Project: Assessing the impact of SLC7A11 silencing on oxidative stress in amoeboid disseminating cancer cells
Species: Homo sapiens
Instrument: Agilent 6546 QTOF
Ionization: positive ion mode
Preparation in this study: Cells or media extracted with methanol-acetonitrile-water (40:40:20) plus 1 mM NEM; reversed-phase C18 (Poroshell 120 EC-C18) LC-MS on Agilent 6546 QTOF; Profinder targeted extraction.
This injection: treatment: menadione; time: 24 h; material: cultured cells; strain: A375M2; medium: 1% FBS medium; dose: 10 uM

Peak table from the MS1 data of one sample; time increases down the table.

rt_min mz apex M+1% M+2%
0.12 455.274 5.9e3 - -
0.13 413.264 9.4e3 - -
0.13 519.258 6.8e3 - -
0.15 560.466 9.6e3 - -
0.15 525.285 6.9e3 - -
0.17 574.458 1.5e4 47 -
0.17 350.890 1.3e4 - -
0.17 220.933 8.9e3 - -
0.17 101.106 8.5e3 - -
0.18 282.903 1.6e4 - -
0.20 344.873 2.9e4 - -
0.20 110.008 2.6e4 14 19
0.20 339.371 1.8e4 27 -
0.20 474.831 1.5e4 - -
0.20 328.895 1.1e4 - -
0.20 458.853 1.1e4 - -
0.20 232.889 8.8e3 - -
0.20 182.961 8.2e3 - -
0.20 218.909 7.0e3 - -
0.20 604.786 5.3e3 - -
0.22 143.996 2.2e4 - -
0.22 128.018 1.6e4 - -
0.22 162.972 1.4e4 - -
0.22 100.956 1.0e4 - -
0.22 599.362 9.8e3 31 -
0.22 126.966 8.4e3 - -
0.22 170.927 7.8e3 - -
0.23 555.381 1.6e4 - -
0.23 186.006 1.6e4 - -
0.23 385.170 6.0e3 - -
0.23 162.982 5.5e3 - -
0.25 140.001 1.5e4 - -
0.27 134.951 5.3e3 - -
0.40 136.930 3.5e4 - -
0.40 174.877 9.5e3 - -
0.42 124.086 8.1e3 - -
0.43 328.268 1.4e4 21 -
0.45 160.180 2.1e4 16 -
0.45 143.153 1.2e4 - -
0.47 112.111 1.2e4 - -
0.50 129.137 1.5e4 - -
0.50 204.887 9.5e3 - -
0.52 120.935 2.6e4 - -
0.52 203.221 8.5e3 - -
0.57 243.897 6.4e3 - -
0.58 288.839 5.9e3 - -
0.58 109.942 5.5e3 - -
0.60 252.863 8.7e3 - -
0.62 298.868 2.1e4 - -
0.62 320.850 5.3e3 - -
0.63 118.946 8.3e3 - -
0.65 101.949 2.1e4 - -
0.65 282.891 8.5e3 - -
0.65 258.880 5.6e3 - -
0.68 236.898 3.4e4 - -
0.68 450.807 8.9e3 - -
0.68 436.819 6.2e3 - -
0.70 117.930 1.7e4 - -
0.70 126.935 1.6e4 - -
0.70 218.888 8.6e3 - -
0.70 233.890 6.5e3 - -
0.70 255.942 5.5e3 - -
0.72 100.963 6.4e3 - -
0.75 116.940 3.1e4 - -
0.75 136.061 6.6e3 - -
0.75 304.885 5.4e3 - -
0.77 218.909 7.6e3 - -
0.80 196.915 1.4e4 - -
0.80 626.766 6.5e3 - -
0.82 226.896 9.8e3 - -
0.83 302.890 2.5e4 - -
0.83 207.922 1.6e4 - -
0.83 396.827 1.1e4 - -
0.83 628.748 6.1e3 - -
0.85 314.877 1.1e4 - -
0.85 380.864 7.2e3 - -
0.85 286.912 5.5e3 - -
0.87 200.937 7.4e3 - -
0.87 306.888 6.6e3 - -
0.87 274.895 5.4e3 - -
0.88 228.922 1.4e4 - -
0.88 278.905 1.4e4 27 -
0.90 590.800 2.1e4 - -
0.90 198.917 1.7e4 - -
0.90 420.854 1.3e4 - -
0.90 612.780 9.7e3 - -
0.90 788.742 6.3e3 - -
0.90 340.870 5.7e3 - -
0.90 199.934 5.3e3 - -
0.92 414.837 3.3e4 - -
0.92 398.872 3.2e4 6 -
0.92 766.762 9.5e3 - -
0.92 152.907 6.0e3 - -
0.92 182.917 5.9e3 - -
0.92 295.904 5.5e3 - -
0.93 510.824 7.1e3 - -
0.93 402.857 6.4e3 - -
0.95 200.928 3.0e4 - -
0.95 296.915 6.3e3 - -
0.98 574.832 1.3e4 - -
